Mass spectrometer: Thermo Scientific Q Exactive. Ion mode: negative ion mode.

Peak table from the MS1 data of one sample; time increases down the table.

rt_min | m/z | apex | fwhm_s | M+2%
3.22 | 232.924 | 1.9e5 | 15 | -
3.22 | 116.071 | 9.9e4 | 26 | -
3.22 | 174.992 | 5.5e4 | 10 | -
3.22 | 217.835 | 4.1e4 | 13 | -
3.23 | 99.006 | 2.5e5 | 19 | -
3.23 | 166.983 | 1.5e5 | 20 | -
3.23 | 135.050 | 1.0e5 | 24 | -
3.23 | 181.009 | 9.9e4 | 12 | -
3.23 | 310.902 | 8.3e4 | 18 | -
3.23 | 194.939 | 8.0e4 | 21 | -
3.23 | 320.047 | 7.8e4 | 15 | -
3.23 | 221.030 | 7.1e4 | 21 | -
3.23 | 119.035 | 6.5e4 | 17 | -
3.24 | 102.056 | 7.6e4 | 21 | -
3.25 | 186.973 | 7.1e4 | 15 | -
3.25 | 163.896 | 7.0e4 | 22 | -
3.26 | 113.022 | 6.7e4 | 13 | -
3.26 | 100.985 | 5.2e4 | 30 | -
3.27 | 130.087 | 2.0e5 | 30 | -
3.27 | 254.961 | 8.5e4 | 16 | -
3.27 | 165.894 | 6.4e4 | 18 | -
3.27 | 149.944 | 6.2e4 | 28 | -
3.27 | 178.983 | 5.2e4 | 18 | -
3.27 | 227.004 | 4.1e4 | 15 | -
3.28 | 108.996 | 3.7e5 | 27 | -
3.28 | 157.997 | 3.0e5 | 3 | -
3.28 | 148.906 | 1.4e5 | 14 | -
3.28 | 94.951 | 7.4e4 | 8 | -
3.28 | 203.868 | 4.7e4 | 18 | -
3.30 | 296.928 | 2.0e5 | 16 | -
3.30 | 294.930 | 2.0e5 | 16 | -
3.30 | 157.942 | 4.9e4 | 14 | -
3.30 | 256.878 | 4.5e4 | 16 | -
3.31 | 158.124 | 3.8e5 | 6 | -
3.31 | 330.861 | 2.2e5 | 14 | -
3.31 | 135.045 | 7.0e4 | 10 | -
3.31 | 80.940 | 6.7e4 | 5 | -
3.31 | 253.883 | 6.6e4 | 16 | -
3.31 | 78.941 | 5.8e4 | 5 | -
3.31 | 336.977 | 4.5e4 | 17 | -
3.32 | 171.847 | 1.8e5 | 16 | -
3.32 | 147.946 | 1.3e5 | 25 | -
3.32 | 338.975 | 4.4e4 | 15 | -
3.33 | 167.851 | 4.1e5 | 19 | -
3.33 | 332.859 | 2.4e5 | 15 | -
3.33 | 222.764 | 1.3e5 | 16 | -
3.33 | 224.762 | 9.3e4 | 17 | -
3.33 | 220.766 | 6.3e4 | 12 | -
3.34 | 157.997 | 4.2e5 | 4 | -
3.35 | 143.990 | 8.8e4 | 4 | -
3.35 | 182.824 | 5.5e4 | 14 | -
3.36 | 255.881 | 6.7e4 | 17 | -
3.37 | 301.683 | 8.8e4 | 13 | -
3.37 | 305.023 | 4.4e4 | 13 | -
3.38 | 259.731 | 5.7e4 | 19 | -
3.39 | 157.053 | 8.8e4 | 8 | -
3.39 | 159.001 | 6.9e4 | 14 | -
3.40 | 303.681 | 1.3e5 | 13 | -
3.40 | 94.951 | 8.0e4 | 10 | -
3.40 | 135.045 | 6.7e4 | 4 | -
3.40 | 80.893 | 6.6e4 | 13 | -
3.40 | 305.679 | 6.1e4 | 14 | -
3.40 | 78.896 | 5.2e4 | 12 | -
3.40 | 115.003 | 4.1e4 | 15 | -
3.41 | 163.039 | 4.3e5 | 20 | -
3.41 | 257.733 | 5.6e4 | 18 | -
3.42 | 144.101 | 1.7e5 | 14 | -
3.42 | 95.010 | 7.9e4 | 18 | -
3.42 | 169.017 | 7.5e4 | 28 | -
3.42 | 80.940 | 5.9e4 | 13 | -
3.42 | 78.941 | 5.3e4 | 11 | -
3.43 | 111.008 | 1.3e5 | 61 | -
3.44 | 190.087 | 3.3e5 | 19 | -
3.44 | 148.906 | 1.1e5 | 5 | -
3.44 | 164.043 | 5.2e4 | 17 | -
3.45 | 80.893 | 4.7e4 | 9 | -
3.45 | 78.896 | 4.2e4 | 10 | -
3.47 | 159.058 | 2.3e5 | 16 | -
3.47 | 169.040 | 8.8e4 | 28 | -
3.48 | 132.045 | 1.2e5 | 29 | -
3.48 | 148.906 | 1.2e5 | 10 | -
3.49 | 173.957 | 7.3e4 | 7 | -
3.51 | 156.045 | 8.0e4 | 23 | -
3.51 | 157.077 | 4.3e4 | 23 | -
3.52 | 157.053 | 1.3e5 | 8 | -
3.52 | 156.065 | 7.0e4 | 28 | -
3.53 | 176.071 | 2.2e5 | 30 | -
3.53 | 143.990 | 2.1e5 | 5 | -
3.53 | 94.951 | 7.0e4 | 11 | -
3.53 | 146.052 | 6.8e4 | 24 | -
3.54 | 116.050 | 4.7e4 | 27 | -
3.55 | 241.073 | 7.3e4 | 11 | -
3.56 | 225.139 | 5.1e4 | 30 | -
3.57 | 361.064 | 6.8e4 | 16 | -
3.57 | 188.905 | 6.2e4 | 57 | -
3.58 | 146.061 | 9.7e4 | 20 | -
3.58 | 130.931 | 7.0e4 | 38 | -
3.59 | 157.998 | 4.3e5 | 3 | -
3.59 | 157.053 | 1.2e5 | 6 | -
3.59 | 218.082 | 6.9e4 | 22 | -
3.59 | 145.042 | 6.3e4 | 23 | -
3.59 | 188.951 | 4.2e4 | 10 | -
3.59 | 311.295 | 4.1e4 | 18 | -
3.60 | 283.415 | 5.1e4 | 13 | -
3.61 | 159.058 | 2.0e5 | 11 | -
3.61 | 159.127 | 7.9e4 | 18 | -
3.61 | 169.077 | 6.5e4 | 23 | -
3.64 | 143.990 | 2.1e5 | 7 | -
3.64 | 158.999 | 8.8e4 | 19 | -
3.64 | 442.332 | 5.0e4 | 15 | -
3.65 | 281.248 | 2.1e5 | 16 | -
3.65 | 130.059 | 1.7e5 | 11 | -
3.65 | 309.170 | 7.3e4 | 12 | -
3.65 | 257.239 | 6.5e4 | 4 | -
3.65 | 158.083 | 4.7e4 | 6 | -
3.67 | 447.133 | 1.6e5 | 13 | -
3.68 | 159.000 | 5.9e4 | 5 | -
3.69 | 269.248 | 8.4e4 | 20 | -
3.70 | 143.990 | 1.6e5 | 5 | -
3.71 | 248.997 | 1.6e5 | 13 | -
3.71 | 283.111 | 4.8e4 | 4 | -
3.72 | 414.301 | 7.4e4 | 18 | -
3.73 | 92.050 | 1.8e5 | 12 | -
3.75 | 158.122 | 1.0e5 | 5 | -
3.75 | 120.045 | 9.6e4 | 33 | -
3.75 | 283.112 | 4.8e4 | 9 | -
3.76 | 158.125 | 3.1e5 | 3 | -
3.76 | 143.990 | 1.3e5 | 4 | -
3.76 | 158.075 | 5.0e4 | 6 | -
3.77 | 257.239 | 1.3e5 | 8 | -
3.77 | 92.025 | 4.4e4 | 36 | -
3.78 | 279.232 | 5.2e4 | 17 | -
3.80 | 158.125 | 3.2e5 | 2 | -
3.80 | 255.364 | 9.2e4 | 9 | -
3.82 | 255.102 | 1.2e5 | 15 | -
3.83 | 96.960 | 5.0e4 | 3 | -
3.83 | 295.182 | 4.2e4 | 6 | -
3.84 | 257.239 | 1.5e5 | 4 | -
3.84 | 264.008 | 1.1e5 | 24 | -
3.87 | 315.253 | 4.3e4 | 18 | -
3.88 | 181.940 | 4.9e4 | 10 | -
3.90 | 356.171 | 1.6e5 | 31 | -
3.92 | 158.125 | 2.0e5 | 2 | -
3.98 | 241.217 | 1.4e5 | 32 | -
4.07 | 179.035 | 3.0e5 | 19 | -
4.07 | 417.321 | 2.7e5 | 39 | -
4.07 | 181.077 | 1.4e5 | 17 | -
4.07 | 221.104 | 1.1e5 | 63 | -
4.07 | 205.159 | 7.6e4 | 41 | -
4.07 | 155.027 | 6.8e4 | 150 | -
4.07 | 186.077 | 5.4e4 | 22 | -
4.10 | 157.998 | 2.5e5 | 12 | -
4.12 | 167.061 | 3.5e5 | 12 | -
4.12 | 146.966 | 2.5e5 | 16 | -
4.12 | 158.125 | 2.1e5 | 9 | -
4.12 | 258.921 | 1.9e5 | 14 | -
4.12 | 276.931 | 1.2e5 | 41 | -
4.12 | 213.186 | 1.1e5 | 17 | -
4.12 | 301.119 | 7.8e4 | 13 | -
4.12 | 149.969 | 7.6e4 | 17 | -
4.12 | 222.990 | 6.9e4 | 12 | -
4.12 | 339.927 | 6.7e4 | 14 | -
4.12 | 300.967 | 6.1e4 | 50 | -
4.12 | 161.108 | 5.2e4 | 65 | -
4.12 | 257.924 | 5.0e4 | 12 | -
4.12 | 199.007 | 4.4e4 | 10 | -
4.14 | 401.087 | 1.9e5 | 10 | -
4.14 | 214.108 | 1.5e5 | 10 | -
4.14 | 198.954 | 1.4e5 | 14 | -
4.14 | 95.010 | 1.2e5 | 22 | -
4.14 | 159.009 | 5.0e4 | 12 | -
4.14 | 134.973 | 4.9e4 | 12 | -
4.17 | 165.040 | 2.1e5 | 14 | -
4.17 | 105.979 | 1.6e5 | 19 | -
4.17 | 105.045 | 6.4e4 | 134 | -
4.17 | 149.009 | 5.4e4 | 13 | -
4.17 | 108.021 | 5.3e4 | 23 | -
4.19 | 203.082 | 3.7e5 | 12 | -
4.19 | 132.082 | 3.5e5 | 12 | -
4.19 | 297.243 | 3.0e5 | 12 | -
4.19 | 176.071 | 2.4e5 | 13 | -
4.19 | 118.030 | 2.0e5 | 27 | -
4.19 | 147.012 | 1.9e5 | 17 | -
4.19 | 223.028 | 1.7e5 | 18 | -
4.19 | 187.051 | 1.5e5 | 19 | -
4.19 | 232.979 | 1.4e5 | 13 | -
4.19 | 249.088 | 1.2e5 | 10 | -
4.19 | 143.061 | 1.2e5 | 17 | -
4.19 | 98.949 | 1.1e5 | 27 | -
4.19 | 391.288 | 1.1e5 | 13 | -
4.19 | 205.061 | 1.1e5 | 11 | -
4.19 | 293.015 | 1.1e5 | 9 | -
4.19 | 313.078 | 9.6e4 | 14 | -
4.19 | 331.267 | 9.3e4 | 14 | -
4.19 | 107.050 | 9.3e4 | 22 | -
4.19 | 167.018 | 9.0e4 | 10 | -
4.19 | 152.046 | 8.6e4 | 14 | -
4.19 | 81.045 | 8.6e4 | 149 | -
4.19 | 153.067 | 7.8e4 | 14 | -
4.19 | 352.212 | 7.4e4 | 19 | -
4.19 | 235.121 | 6.9e4 | 14 | -
4.19 | 96.985 | 6.6e4 | 85 | -
4.19 | 291.114 | 6.4e4 | 13 | -
4.19 | 200.119 | 5.6e4 | 198 | -
4.19 | 512.267 | 5.2e4 | 4 | -
4.19 | 91.022 | 5.0e4 | 17 | -
4.19 | 240.059 | 4.7e4 | 17 | -
4.19 | 213.015 | 4.7e4 | 31 | -
4.19 | 308.186 | 4.4e4 | 9 | -
4.22 | 185.154 | 3.6e5 | 9 | -
4.22 | 236.105 | 3.3e5 | 33 | -
4.22 | 221.154 | 2.6e5 | 18 | -
4.22 | 149.024 | 2.0e5 | 17 | -
4.22 | 108.045 | 1.5e5 | 11 | -
4.22 | 287.103 | 1.1e5 | 7 | -
4.22 | 220.146 | 7.3e4 | 35 | -
4.22 | 117.019 | 6.5e4 | 17 | -
4.22 | 122.975 | 6.4e4 | 50 | -
4.22 | 209.067 | 6.0e4 | 9 | -
4.22 | 253.087 | 5.2e4 | 6 | -
4.22 | 295.182 | 4.7e4 | 22 | -
4.22 | 201.103 | 4.2e4 | 6 | -
4.22 | 96.976 | 4.0e4 | 15 | -
4.24 | 80.916 | 4.1e5 | 19 | -
4.24 | 333.091 | 3.5e5 | 7 | -
4.24 | 78.918 | 3.3e5 | 19 | -
4.24 | 181.017 | 2.7e5 | 19 | -
4.24 | 166.051 | 1.8e5 | 9 | -
4.24 | 253.144 | 1.5e5 | 7 | -
4.24 | 200.092 | 1.5e5 | 7 | -
4.24 | 191.979 | 1.4e5 | 10 | -
4.24 | 94.951 | 1.4e5 | 11 | -
4.24 | 167.020 | 1.1e5 | 6 | -
4.24 | 209.154 | 1.0e5 | 9 | -
4.24 | 84.009 | 8.9e4 | 11 | -
4.24 | 180.030 | 8.3e4 | 10 | -
4.24 | 137.940 | 8.3e4 | 12 | -
4.24 | 145.087 | 7.6e4 | 20 | -
4.24 | 136.991 | 7.3e4 | 100 | -
4.24 | 113.024 | 6.9e4 | 10 | -
4.24 | 309.170 | 6.6e4 | 14 | -
4.24 | 191.107 | 6.6e4 | 55 | -
4.24 | 241.038 | 6.2e4 | 6 | -
4.24 | 221.121 | 6.0e4 | 9 | -
4.24 | 255.196 | 6.0e4 | 6 | -
4.24 | 236.165 | 6.0e4 | 6 | -
4.24 | 295.227 | 6.0e4 | 7 | -
4.24 | 183.139 | 5.3e4 | 10 | -
4.24 | 119.050 | 5.3e4 | 7 | -
4.24 | 327.181 | 5.1e4 | 16 | -
4.24 | 112.999 | 4.8e4 | 20 | -
4.24 | 141.046 | 4.5e4 | 19 | -
4.24 | 138.056 | 4.5e4 | 11 | -
4.24 | 137.024 | 4.4e4 | 94 | -
4.24 | 218.986 | 4.3e4 | 7 | -
4.24 | 227.041 | 4.2e4 | 7 | -
4.24 | 167.071 | 4.0e4 | 22 | -
4.26 | 116.928 | 4.1e5 | 45 | -
4.26 | 329.152 | 3.8e5 | 7 | -
4.26 | 131.037 | 3.6e5 | 6 | -
4.26 | 131.069 | 3.2e5 | 6 | -
4.26 | 173.072 | 3.0e5 | 9 | -
4.26 | 299.259 | 2.9e5 | 6 | -
4.26 | 118.066 | 2.6e5 | 7 | -
4.26 | 165.055 | 2.5e5 | 7 | -
4.26 | 187.054 | 2.5e5 | 7 | -
4.26 | 92.928 | 2.3e5 | 7 | -
4.26 | 135.945 | 2.0e5 | 11 | -
4.26 | 92.050 | 2.0e5 | 6 | -
4.26 | 330.918 | 1.7e5 | 9 | 46
4.26 | 281.041 | 1.7e5 | 7 | -
4.26 | 99.008 | 1.6e5 | 16 | -
4.26 | 145.053 | 1.5e5 | 6 | -
4.26 | 94.925 | 1.4e5 | 7 | -
4.26 | 196.025 | 1.4e5 | 16 | -
4.26 | 151.040 | 1.4e5 | 26 | -
4.26 | 137.986 | 1.4e5 | 19 | -
4.26 | 156.001 | 1.2e5 | 101 | -
4.26 | 331.149 | 1.2e5 | 6 | -
4.26 | 241.181 | 1.1e5 | 7 | -
4.26 | 131.050 | 1.1e5 | 6 | -
4.26 | 168.030 | 1.1e5 | 13 | -
4.26 | 160.043 | 1.1e5 | 6 | -
4.26 | 158.028 | 1.0e5 | 9 | -
4.26 | 240.027 | 9.8e4 | 7 | -
4.26 | 78.986 | 9.4e4 | 10 | -
4.26 | 312.908 | 9.3e4 | 10 | -
4.26 | 167.836 | 8.9e4 | 7 | -
4.26 | 119.947 | 8.6e4 | 10 | -
4.26 | 156.066 | 8.5e4 | 7 | -
4.26 | 100.004 | 8.4e4 | 9 | -
4.26 | 169.833 | 7.7e4 | 7 | -
4.26 | 173.118 | 7.5e4 | 7 | -
4.26 | 250.072 | 7.2e4 | 6 | -
4.26 | 227.165 | 6.8e4 | 7 | -
4.26 | 276.004 | 6.3e4 | 6 | -
4.26 | 166.014 | 6.1e4 | 22 | -
4.26 | 276.978 | 5.9e4 | 10 | -
4.26 | 79.957 | 5.7e4 | 16 | -
4.26 | 185.039 | 5.6e4 | 7 | -
4.26 | 103.040 | 5.5e4 | 44 | -
4.26 | 156.045 | 5.5e4 | 9 | -
4.26 | 225.026 | 4.8e4 | 7 | -
4.26 | 314.905 | 4.6e4 | 10 | -
4.26 | 99.020 | 4.3e4 | 61 | -
4.26 | 145.050 | 4.3e4 | 36 | -
4.29 | 235.181 | 4.0e5 | 7 | -
4.29 | 155.082 | 4.0e5 | 6 | -
4.29 | 183.066 | 3.8e5 | 25 | -
4.29 | 128.071 | 3.7e5 | 6 | -
4.29 | 345.087 | 3.5e5 | 7 | -
4.29 | 165.019 | 3.2e5 | 9 | -
4.29 | 162.019 | 3.2e5 | 9 | -
4.29 | 233.002 | 2.5e5 | 6 | -
4.29 | 255.171 | 2.4e5 | 6 | -
4.29 | 255.054 | 2.0e5 | 6 | -
4.29 | 189.067 | 1.7e5 | 9 | -
4.29 | 183.041 | 1.7e5 | 4 | -
4.29 | 200.050 | 1.6e5 | 4 | -
4.29 | 185.118 | 1.4e5 | 7 | -
4.29 | 213.149 | 1.4e5 | 6 | -
4.29 | 155.107 | 1.4e5 | 7 | -
4.29 | 170.082 | 1.3e5 | 6 | -
4.29 | 141.092 | 1.3e5 | 9 | -
4.29 | 227.028 | 1.3e5 | 6 | -
4.29 | 199.134 | 1.2e5 | 7 | -
4.29 | 84.020 | 1.2e5 | 6 | -
4.29 | 88.004 | 1.0e5 | 19 | -
4.29 | 111.020 | 8.5e4 | 92 | -
4.29 | 127.076 | 8.4e4 | 9 | -
4.29 | 285.207 | 8.3e4 | 6 | -
4.29 | 203.046 | 8.2e4 | 9 | -
4.29 | 201.113 | 8.0e4 | 7 | -
4.29 | 192.030 | 8.0e4 | 9 | -
4.29 | 206.082 | 7.9e4 | 6 | -
4.29 | 96.970 | 7.4e4 | 7 | -
4.29 | 176.035 | 7.1e4 | 9 | -
4.29 | 225.007 | 7.0e4 | 6 | -
4.29 | 71.013 | 7.0e4 | 116 | -
4.29 | 185.081 | 6.9e4 | 17 | -
4.29 | 287.222 | 6.9e4 | 6 | -
4.29 | 187.107 | 6.9e4 | 194 | -
4.29 | 117.054 | 6.8e4 | 10 | -
4.29 | 187.097 | 6.7e4 | 9 | -
4.29 | 139.076 | 6.2e4 | 23 | -
4.29 | 243.196 | 6.2e4 | 6 | -
4.29 | 178.050 | 5.8e4 | 7 | -
4.29 | 117.928 | 5.7e4 | 36 | -
4.29 | 166.062 | 5.7e4 | 11 | -
4.29 | 142.051 | 5.6e4 | 7 | -
4.29 | 311.222 | 5.5e4 | 6 | -
4.29 | 283.191 | 5.3e4 | 6 | -
4.29 | 112.040 | 5.3e4 | 81 | -
4.29 | 315.253 | 5.0e4 | 9 | -
4.29 | 114.019 | 5.0e4 | 95 | -
4.29 | 191.046 | 5.0e4 | 6 | -
4.29 | 187.133 | 4.9e4 | 10 | -
4.29 | 177.030 | 4.8e4 | 17 | -
4.29 | 112.015 | 4.8e4 | 45 | -
4.29 | 215.082 | 4.7e4 | 10 | -
4.29 | 141.067 | 4.2e4 | 78 | -
4.31 | 279.098 | 4.4e5 | 6 | -
4.31 | 267.090 | 4.3e5 | 7 | -
4.31 | 87.045 | 4.3e5 | 118 | -
4.31 | 98.024 | 3.9e5 | 106 | -
4.31 | 85.029 | 3.6e5 | 9 | -
4.31 | 184.061 | 3.4e5 | 4 | -
4.31 | 766.538 | 3.3e5 | 6 | -
4.31 | 171.102 | 2.9e5 | 7 | -
4.31 | 154.051 | 2.4e5 | 7 | -
4.31 | 218.093 | 2.4e5 | 16 | -
4.31 | 313.094 | 2.0e5 | 6 | -
4.31 | 134.894 | 1.8e5 | 7 | -
4.31 | 195.088 | 1.7e5 | 4 | -
4.31 | 185.035 | 1.4e5 | 6 | -
4.31 | 124.040 | 1.4e5 | 7 | -
4.31 | 215.014 | 1.3e5 | 16 | -
4.31 | 140.035 | 1.3e5 | 9 | -
4.31 | 373.115 | 1.2e5 | 4 | -
4.31 | 170.045 | 1.1e5 | 7 | -
4.31 | 196.061 | 1.1e5 | 4 | -
4.31 | 161.035 | 1.1e5 | 14 | -
4.31 | 125.035 | 9.6e4 | 9 | -
4.31 | 94.030 | 8.5e4 | 97 | -
4.31 | 150.056 | 7.8e4 | 9 | -
4.31 | 126.019 | 7.5e4 | 9 | -
4.31 | 217.011 | 6.3e4 | 12 | -
4.31 | 113.035 | 6.3e4 | 23 | -
4.31 | 122.024 | 6.1e4 | 17 | -
4.31 | 169.087 | 5.7e4 | 95 | -
4.31 | 136.863 | 5.2e4 | 7 | -
4.31 | 231.041 | 4.7e4 | 7 | -
4.31 | 99.045 | 4.1e4 | 15 | -
4.34 | 165.078 | 1.7e5 | 9 | -
4.34 | 263.114 | 1.2e5 | 6 | -
4.34 | 261.033 | 8.9e4 | 7 | -
4.34 | 137.083 | 8.3e4 | 4 | -
4.34 | 123.056 | 4.3e4 | 97 | -
4.38 | 868.605 | 6.3e4 | 7 | -
4.38 | 870.585 | 6.2e4 | 7 | -
